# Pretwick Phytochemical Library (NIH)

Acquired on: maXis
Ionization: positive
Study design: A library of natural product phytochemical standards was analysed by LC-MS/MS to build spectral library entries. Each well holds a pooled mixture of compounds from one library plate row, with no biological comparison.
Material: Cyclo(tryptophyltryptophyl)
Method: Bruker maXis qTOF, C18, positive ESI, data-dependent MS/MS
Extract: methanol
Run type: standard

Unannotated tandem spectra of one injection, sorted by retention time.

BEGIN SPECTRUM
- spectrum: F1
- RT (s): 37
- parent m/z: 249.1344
m/z | rel_int
112.078 | 43.9
114.092 | 100.0
136.116 | 45.8
176.100 | 43.9
197.930 | 41.1
206.148 | 42.1
216.923 | 44.9
219.183 | 42.1
219.809 | 52.3
247.180 | 46.7
END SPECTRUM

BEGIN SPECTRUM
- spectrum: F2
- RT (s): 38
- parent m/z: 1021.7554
m/z | rel_int
430.815 | 32.6
583.786 | 20.9
609.162 | 23.3
613.398 | 24.0
822.716 | 22.5
887.841 | 28.7
943.561 | 21.7
943.981 | 100.0
944.084 | 24.0
944.992 | 47.3
END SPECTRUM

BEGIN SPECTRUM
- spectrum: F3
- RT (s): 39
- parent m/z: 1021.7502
m/z | rel_int
467.052 | 19.4
512.810 | 19.4
555.370 | 20.0
578.805 | 18.3
641.756 | 17.8
779.736 | 21.7
943.996 | 100.0
944.978 | 22.8
945.044 | 18.3
1001.971 | 20.0
END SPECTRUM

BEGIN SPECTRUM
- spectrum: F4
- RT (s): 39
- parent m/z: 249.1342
m/z | rel_int
98.997 | 43.8
99.110 | 100.0
122.094 | 20.8
134.055 | 100.0
135.105 | 62.5
136.110 | 97.9
136.902 | 97.9
150.126 | 97.9
178.940 | 87.5
185.070 | 72.9
END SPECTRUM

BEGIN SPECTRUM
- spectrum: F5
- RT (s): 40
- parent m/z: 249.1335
m/z | rel_int
124.076 | 76.9
124.998 | 80.8
140.917 | 84.6
148.075 | 88.5
150.118 | 76.9
174.059 | 78.8
178.124 | 100.0
188.877 | 82.7
196.948 | 92.3
205.859 | 80.8
END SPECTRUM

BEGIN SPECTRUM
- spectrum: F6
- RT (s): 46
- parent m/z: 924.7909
m/z | rel_int
321.928 | 5.6
453.952 | 2.1
454.933 | 3.6
545.958 | 2.0
565.964 | 5.2
677.974 | 9.0
789.991 | 11.9
790.990 | 2.2
922.010 | 100.0
923.010 | 22.2
END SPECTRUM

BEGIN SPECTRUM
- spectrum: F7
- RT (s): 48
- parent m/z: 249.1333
m/z | rel_int
114.087 | 56.6
134.094 | 48.1
136.112 | 81.1
143.014 | 44.3
148.111 | 44.3
150.128 | 100.0
160.896 | 50.9
166.117 | 42.4
224.904 | 50.0
244.950 | 45.3
END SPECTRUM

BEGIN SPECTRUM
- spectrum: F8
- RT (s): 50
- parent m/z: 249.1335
m/z | rel_int
98.100 | 61.8
110.976 | 48.3
112.988 | 53.9
114.092 | 50.5
133.101 | 55.0
136.113 | 100.0
150.127 | 75.3
160.091 | 64.0
210.895 | 52.8
232.877 | 51.7
END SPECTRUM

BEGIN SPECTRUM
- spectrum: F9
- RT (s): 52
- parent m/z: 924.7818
m/z | rel_int
247.938 | 3.2
565.964 | 3.0
566.951 | 2.3
657.973 | 2.2
677.981 | 9.0
678.968 | 2.4
789.996 | 13.7
790.984 | 2.6
922.009 | 100.0
923.017 | 27.1
END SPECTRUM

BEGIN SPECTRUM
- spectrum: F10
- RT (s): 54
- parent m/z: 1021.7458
m/z | rel_int
123.943 | 38.5
276.149 | 31.7
449.824 | 38.5
489.470 | 43.3
576.723 | 34.6
613.708 | 41.4
657.572 | 45.2
712.049 | 34.6
943.997 | 100.0
945.010 | 63.5
END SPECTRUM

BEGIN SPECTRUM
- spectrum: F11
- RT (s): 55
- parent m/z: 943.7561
m/z | rel_int
107.969 | 59.7
235.056 | 63.2
256.805 | 59.7
348.983 | 64.9
395.760 | 87.7
453.839 | 100.0
563.867 | 86.0
571.892 | 59.7
665.116 | 56.1
698.897 | 61.4
END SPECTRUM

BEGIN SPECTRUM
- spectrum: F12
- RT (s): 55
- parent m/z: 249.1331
m/z | rel_int
96.080 | 62.4
112.075 | 41.0
124.112 | 36.8
136.110 | 100.0
137.114 | 49.6
148.126 | 39.3
150.127 | 59.0
230.940 | 43.6
231.176 | 39.3
247.184 | 51.3
END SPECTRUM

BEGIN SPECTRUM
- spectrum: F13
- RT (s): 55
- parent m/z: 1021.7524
m/z | rel_int
101.013 | 21.9
391.236 | 21.3
528.472 | 32.9
609.083 | 24.5
816.300 | 20.0
870.632 | 19.4
923.711 | 22.6
943.987 | 100.0
944.993 | 27.1
946.007 | 27.7
END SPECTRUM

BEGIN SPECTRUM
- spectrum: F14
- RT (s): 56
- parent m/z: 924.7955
m/z | rel_int
229.922 | 3.1
321.926 | 2.9
545.958 | 3.1
565.965 | 4.2
677.979 | 7.3
789.987 | 10.1
790.989 | 3.3
921.703 | 2.3
922.008 | 100.0
923.009 | 22.3
END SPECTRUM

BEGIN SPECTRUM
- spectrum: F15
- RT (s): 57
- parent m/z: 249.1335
m/z | rel_int
134.098 | 35.2
136.111 | 100.0
137.112 | 30.2
138.101 | 29.6
150.127 | 87.4
160.987 | 31.5
174.125 | 38.4
191.780 | 29.6
194.149 | 29.6
240.053 | 38.4
END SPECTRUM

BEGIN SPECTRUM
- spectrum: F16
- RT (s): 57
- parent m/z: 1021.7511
m/z | rel_int
158.960 | 27.3
522.473 | 33.8
525.023 | 47.5
527.452 | 33.8
530.496 | 31.7
861.583 | 29.5
865.672 | 29.5
882.937 | 34.5
930.693 | 30.2
944.002 | 100.0
END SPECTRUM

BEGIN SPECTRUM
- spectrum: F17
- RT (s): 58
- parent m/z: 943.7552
m/z | rel_int
107.965 | 68.5
192.944 | 100.0
395.479 | 72.2
415.216 | 88.8
498.876 | 51.8
582.305 | 55.5
656.062 | 66.7
675.851 | 77.8
783.977 | 75.9
933.476 | 83.3
END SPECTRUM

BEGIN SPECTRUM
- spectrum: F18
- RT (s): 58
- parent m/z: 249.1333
m/z | rel_int
112.076 | 45.5
134.098 | 74.8
135.960 | 40.7
136.109 | 59.3
146.096 | 46.3
147.086 | 52.0
150.126 | 77.3
166.118 | 39.8
190.143 | 47.2
247.177 | 100.0
END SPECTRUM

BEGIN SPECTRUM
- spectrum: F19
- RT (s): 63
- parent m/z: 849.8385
m/z | rel_int
135.029 | 33.3
161.030 | 44.1
471.965 | 43.0
494.888 | 47.3
602.798 | 44.1
655.976 | 37.6
807.995 | 100.0
808.018 | 69.9
808.085 | 49.5
808.993 | 47.3
END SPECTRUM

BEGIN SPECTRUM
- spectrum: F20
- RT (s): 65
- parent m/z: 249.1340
m/z | rel_int
95.895 | 26.6
110.068 | 25.7
114.090 | 73.0
124.107 | 31.9
134.097 | 38.9
136.113 | 100.0
136.137 | 27.0
150.127 | 87.6
213.778 | 29.7
247.181 | 69.9
END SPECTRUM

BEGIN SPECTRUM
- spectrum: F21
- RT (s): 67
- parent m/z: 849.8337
m/z | rel_int
349.362 | 35.8
448.858 | 33.3
508.793 | 29.3
543.938 | 29.3
655.976 | 28.5
656.812 | 29.3
675.975 | 33.3
807.985 | 100.0
808.993 | 57.7
809.039 | 31.7
END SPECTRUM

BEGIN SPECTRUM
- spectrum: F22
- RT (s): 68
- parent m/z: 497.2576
m/z | rel_int
130.159 | 38.8
162.107 | 50.0
164.919 | 28.4
174.859 | 44.8
201.926 | 30.2
247.956 | 27.6
249.197 | 100.0
250.201 | 41.4
328.852 | 11.2
360.815 | 37.9
END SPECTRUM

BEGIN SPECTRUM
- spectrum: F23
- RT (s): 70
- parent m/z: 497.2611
m/z | rel_int
96.070 | 11.7
200.173 | 14.4
207.014 | 12.4
249.194 | 100.0
250.200 | 35.1
251.090 | 13.7
251.185 | 18.2
300.844 | 16.1
378.407 | 15.1
393.227 | 12.7
END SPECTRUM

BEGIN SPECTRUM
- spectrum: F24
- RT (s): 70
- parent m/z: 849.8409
m/z | rel_int
135.008 | 26.8
425.445 | 36.1
461.918 | 44.3
516.906 | 30.9
543.961 | 27.8
602.753 | 35.1
614.039 | 33.0
808.016 | 100.0
808.970 | 35.1
847.967 | 29.9
END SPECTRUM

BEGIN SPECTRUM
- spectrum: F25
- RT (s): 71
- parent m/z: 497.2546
m/z | rel_int
102.056 | 18.9
159.179 | 16.1
240.982 | 14.4
249.197 | 100.0
249.242 | 14.4
249.947 | 14.1
283.158 | 14.8
313.921 | 19.6
314.867 | 16.5
361.137 | 13.4
END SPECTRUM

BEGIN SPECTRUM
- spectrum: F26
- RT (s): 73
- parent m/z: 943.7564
m/z | rel_int
131.007 | 100.0
392.879 | 60.0
427.867 | 60.0
460.494 | 74.5
500.767 | 40.0
564.846 | 72.7
601.747 | 43.6
633.037 | 63.6
637.291 | 60.0
653.755 | 89.1
END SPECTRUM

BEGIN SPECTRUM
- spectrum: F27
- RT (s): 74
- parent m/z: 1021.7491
m/z | rel_int
101.003 | 37.1
519.987 | 41.2
520.800 | 39.2
524.818 | 38.1
630.102 | 40.2
762.795 | 49.5
787.698 | 33.0
943.999 | 100.0
944.990 | 71.1
946.020 | 36.1
END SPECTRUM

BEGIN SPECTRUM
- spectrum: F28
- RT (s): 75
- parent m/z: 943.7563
m/z | rel_int
343.794 | 90.9
451.899 | 90.9
451.980 | 97.7
533.866 | 61.4
540.744 | 79.5
570.071 | 100.0
589.787 | 75.0
612.550 | 65.9
706.637 | 70.5
810.431 | 63.6
END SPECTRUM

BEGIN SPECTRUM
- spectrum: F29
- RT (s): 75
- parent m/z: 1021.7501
m/z | rel_int
260.917 | 30.1
536.854 | 33.6
698.745 | 31.5
727.619 | 25.2
751.029 | 23.1
788.698 | 26.6
846.617 | 27.3
943.956 | 56.0
944.002 | 100.0
1001.964 | 23.8
END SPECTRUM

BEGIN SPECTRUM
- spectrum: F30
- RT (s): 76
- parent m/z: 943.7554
m/z | rel_int
180.098 | 67.3
324.976 | 71.4
380.874 | 57.1
432.788 | 61.2
434.749 | 61.2
506.954 | 93.9
687.026 | 63.3
693.709 | 53.0
707.876 | 100.0
804.195 | 55.1
END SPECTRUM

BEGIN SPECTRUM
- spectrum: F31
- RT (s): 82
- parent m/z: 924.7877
m/z | rel_int
321.926 | 3.2
453.947 | 2.6
545.952 | 4.3
565.959 | 3.7
677.973 | 12.2
678.972 | 3.4
789.992 | 11.9
790.991 | 2.8
922.009 | 100.0
923.009 | 22.4
END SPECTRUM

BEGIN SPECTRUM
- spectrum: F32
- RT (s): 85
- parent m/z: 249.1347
m/z | rel_int
105.071 | 86.2
115.085 | 48.3
134.096 | 62.1
136.110 | 100.0
144.077 | 70.7
152.973 | 84.5
157.968 | 46.6
213.935 | 89.7
214.911 | 77.6
216.944 | 82.8
END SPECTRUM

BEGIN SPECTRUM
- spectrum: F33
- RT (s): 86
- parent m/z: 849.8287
m/z | rel_int
234.956 | 46.6
411.942 | 37.9
487.231 | 34.0
543.984 | 35.0
656.985 | 36.9
675.992 | 42.7
807.973 | 100.0
808.012 | 45.6
810.024 | 35.0
814.585 | 53.4
END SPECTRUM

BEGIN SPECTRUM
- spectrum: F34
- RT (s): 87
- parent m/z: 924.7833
m/z | rel_int
175.984 | 3.0
545.952 | 3.4
565.959 | 5.8
566.956 | 4.7
677.981 | 7.3
789.987 | 10.7
790.991 | 7.4
921.765 | 3.0
922.009 | 100.0
923.014 | 30.9
END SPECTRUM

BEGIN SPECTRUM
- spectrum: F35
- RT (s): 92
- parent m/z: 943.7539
m/z | rel_int
356.373 | 69.4
414.305 | 67.3
447.835 | 67.3
545.946 | 69.4
561.116 | 73.5
730.098 | 89.8
740.660 | 71.4
759.705 | 100.0
808.547 | 65.3
840.774 | 81.6
END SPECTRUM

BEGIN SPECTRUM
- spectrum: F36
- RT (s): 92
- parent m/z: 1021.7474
m/z | rel_int
101.001 | 36.5
117.997 | 23.4
523.825 | 29.2
528.514 | 27.7
668.772 | 24.1
704.751 | 29.2
922.933 | 22.6
943.991 | 100.0
944.962 | 21.9
945.023 | 47.4
END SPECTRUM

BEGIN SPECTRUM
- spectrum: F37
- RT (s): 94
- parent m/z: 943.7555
m/z | rel_int
228.103 | 93.0
309.970 | 60.5
396.922 | 67.5
483.189 | 90.7
483.885 | 69.8
590.856 | 81.4
657.940 | 90.7
667.048 | 100.0
794.045 | 72.1
923.047 | 69.8
END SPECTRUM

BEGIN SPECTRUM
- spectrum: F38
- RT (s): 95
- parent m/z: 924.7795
m/z | rel_int
175.988 | 2.0
247.937 | 2.0
330.958 | 2.5
433.938 | 1.7
565.967 | 4.0
677.977 | 7.7
789.987 | 11.5
790.990 | 2.0
922.011 | 100.0
923.011 | 30.8
END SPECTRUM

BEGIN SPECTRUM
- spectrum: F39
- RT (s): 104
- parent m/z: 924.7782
m/z | rel_int
250.915 | 2.7
433.943 | 3.3
453.953 | 2.3
454.933 | 2.2
565.961 | 2.4
566.936 | 1.9
677.979 | 8.9
789.987 | 10.4
922.010 | 100.0
923.012 | 34.4
END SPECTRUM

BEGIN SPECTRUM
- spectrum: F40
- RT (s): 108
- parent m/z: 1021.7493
m/z | rel_int
135.004 | 47.3
509.530 | 49.5
703.056 | 46.2
776.789 | 39.8
847.013 | 34.4
922.026 | 39.8
943.990 | 70.9
944.003 | 100.0
944.987 | 58.1
945.960 | 44.1
END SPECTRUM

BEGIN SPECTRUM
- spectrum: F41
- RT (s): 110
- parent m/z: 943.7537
m/z | rel_int
184.056 | 100.0
250.111 | 60.7
388.898 | 71.4
499.010 | 73.2
506.758 | 87.5
581.994 | 73.2
586.049 | 58.9
720.482 | 85.7
902.036 | 57.1
941.124 | 80.4
END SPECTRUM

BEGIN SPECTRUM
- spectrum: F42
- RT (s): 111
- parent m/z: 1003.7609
m/z | rel_int
310.114 | 44.0
436.336 | 34.0
473.821 | 36.0
545.922 | 40.0
668.741 | 44.0
706.786 | 39.0
760.298 | 38.0
790.031 | 39.0
857.616 | 49.0
943.992 | 100.0
END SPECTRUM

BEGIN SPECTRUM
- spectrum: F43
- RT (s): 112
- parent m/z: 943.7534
m/z | rel_int
300.179 | 60.4
345.893 | 69.8
360.945 | 100.0
411.829 | 58.5
447.991 | 62.3
550.891 | 62.3
598.861 | 47.2
607.763 | 49.0
723.016 | 50.9
921.881 | 43.4
END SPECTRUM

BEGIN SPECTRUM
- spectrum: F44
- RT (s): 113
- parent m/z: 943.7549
m/z | rel_int
185.051 | 100.0
458.017 | 92.5
458.192 | 75.5
482.980 | 62.3
490.854 | 81.1
521.850 | 79.2
644.906 | 94.3
681.810 | 86.8
725.378 | 64.2
826.667 | 64.2
END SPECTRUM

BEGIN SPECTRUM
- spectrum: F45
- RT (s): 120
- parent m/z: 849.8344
m/z | rel_int
291.118 | 26.5
409.821 | 25.9
451.338 | 29.4
524.715 | 25.9
535.833 | 28.8
594.734 | 30.6
655.955 | 26.5
675.984 | 26.5
808.012 | 100.0
808.984 | 28.2
END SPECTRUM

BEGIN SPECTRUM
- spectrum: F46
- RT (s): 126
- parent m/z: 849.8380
m/z | rel_int
234.984 | 36.0
319.927 | 34.2
380.882 | 29.8
440.002 | 29.0
568.847 | 28.1
580.924 | 29.8
807.981 | 34.2
808.021 | 100.0
808.973 | 42.1
835.440 | 31.6
END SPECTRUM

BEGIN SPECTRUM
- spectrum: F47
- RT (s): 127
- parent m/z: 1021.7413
m/z | rel_int
326.831 | 27.0
407.732 | 33.9
526.517 | 41.7
592.736 | 27.8
619.898 | 29.6
880.947 | 28.7
923.060 | 36.5
943.992 | 100.0
945.026 | 31.3
985.985 | 36.5
END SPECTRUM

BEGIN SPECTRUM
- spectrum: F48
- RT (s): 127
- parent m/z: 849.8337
m/z | rel_int
319.764 | 40.7
438.838 | 34.5
456.894 | 32.7
497.216 | 38.9
531.616 | 34.5
599.705 | 37.2
745.679 | 46.0
807.975 | 40.7
808.012 | 100.0
808.995 | 38.9
END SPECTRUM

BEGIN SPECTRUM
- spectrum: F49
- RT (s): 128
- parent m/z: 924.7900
m/z | rel_int
319.938 | 2.5
321.926 | 4.2
341.933 | 4.1
453.948 | 3.8
565.963 | 3.4
677.981 | 8.1
789.985 | 11.2
791.003 | 3.0
922.008 | 100.0
923.014 | 31.5
END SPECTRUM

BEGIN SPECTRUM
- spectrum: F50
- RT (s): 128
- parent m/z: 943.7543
m/z | rel_int
329.232 | 47.9
523.976 | 43.7
526.941 | 67.6
531.593 | 100.0
712.714 | 45.1
717.099 | 39.4
754.235 | 53.5
770.987 | 40.8
780.154 | 62.0
783.438 | 46.5
END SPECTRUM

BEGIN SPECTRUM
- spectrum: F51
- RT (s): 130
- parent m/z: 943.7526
m/z | rel_int
398.911 | 63.0
498.481 | 69.6
595.987 | 63.0
659.780 | 100.0
678.779 | 69.6
681.213 | 71.7
769.601 | 71.7
819.609 | 76.1
921.966 | 69.6
943.764 | 73.9
END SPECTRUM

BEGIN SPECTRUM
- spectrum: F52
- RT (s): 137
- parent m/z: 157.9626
m/z | rel_int
115.965 | 44.8
116.974 | 54.3
130.066 | 100.0
131.978 | 56.2
142.064 | 39.0
143.071 | 34.3
END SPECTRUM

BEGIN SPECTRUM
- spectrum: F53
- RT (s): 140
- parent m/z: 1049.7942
m/z | rel_int
129.049 | 100.0
132.163 | 42.4
417.849 | 23.9
668.237 | 39.1
685.724 | 32.6
832.710 | 35.9
910.653 | 31.5
922.015 | 29.3
1005.976 | 42.4
1013.935 | 43.5
END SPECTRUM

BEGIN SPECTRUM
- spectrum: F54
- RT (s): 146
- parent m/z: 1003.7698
m/z | rel_int
451.012 | 32.4
491.830 | 28.7
616.800 | 34.3
653.324 | 29.6
677.986 | 35.2
769.944 | 33.3
824.666 | 31.5
922.994 | 41.7
943.992 | 100.0
946.016 | 28.7
END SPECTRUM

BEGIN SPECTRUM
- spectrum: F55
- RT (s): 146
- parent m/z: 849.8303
m/z | rel_int
349.955 | 29.3
441.076 | 37.4
523.922 | 38.4
550.840 | 42.4
640.079 | 35.4
737.106 | 37.4
767.598 | 33.3
808.001 | 100.0
809.006 | 37.4
809.052 | 27.3
END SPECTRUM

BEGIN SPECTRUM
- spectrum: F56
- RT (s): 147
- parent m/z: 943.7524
m/z | rel_int
239.090 | 100.0
388.020 | 59.2
433.472 | 89.8
507.489 | 55.1
509.895 | 73.5
632.634 | 67.3
668.674 | 63.3
711.711 | 77.6
737.846 | 65.3
883.270 | 59.2
END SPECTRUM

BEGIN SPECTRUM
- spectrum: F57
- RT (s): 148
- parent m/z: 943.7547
m/z | rel_int
323.959 | 44.4
370.854 | 47.2
518.392 | 36.1
561.721 | 54.1
569.854 | 100.0
651.794 | 69.4
677.955 | 41.7
718.908 | 29.2
726.253 | 72.2
778.638 | 55.5
END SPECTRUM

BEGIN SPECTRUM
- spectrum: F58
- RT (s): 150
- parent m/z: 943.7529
m/z | rel_int
191.061 | 77.6
424.475 | 89.8
432.483 | 87.8
508.001 | 89.8
524.765 | 65.3
584.976 | 61.2
736.712 | 67.4
737.718 | 100.0
740.981 | 69.4
752.057 | 69.4
END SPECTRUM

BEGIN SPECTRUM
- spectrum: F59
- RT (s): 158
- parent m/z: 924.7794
m/z | rel_int
247.935 | 2.8
431.950 | 2.6
453.949 | 3.2
545.955 | 3.4
565.961 | 5.1
657.968 | 2.7
677.969 | 5.6
789.990 | 11.2
922.007 | 100.0
923.013 | 29.4
END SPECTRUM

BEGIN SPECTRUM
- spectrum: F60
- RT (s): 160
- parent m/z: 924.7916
m/z | rel_int
339.934 | 3.0
341.936 | 3.1
565.957 | 3.0
677.973 | 6.0
789.983 | 10.4
790.990 | 2.3
808.002 | 2.6
922.008 | 100.0
922.145 | 2.3
923.008 | 29.0
END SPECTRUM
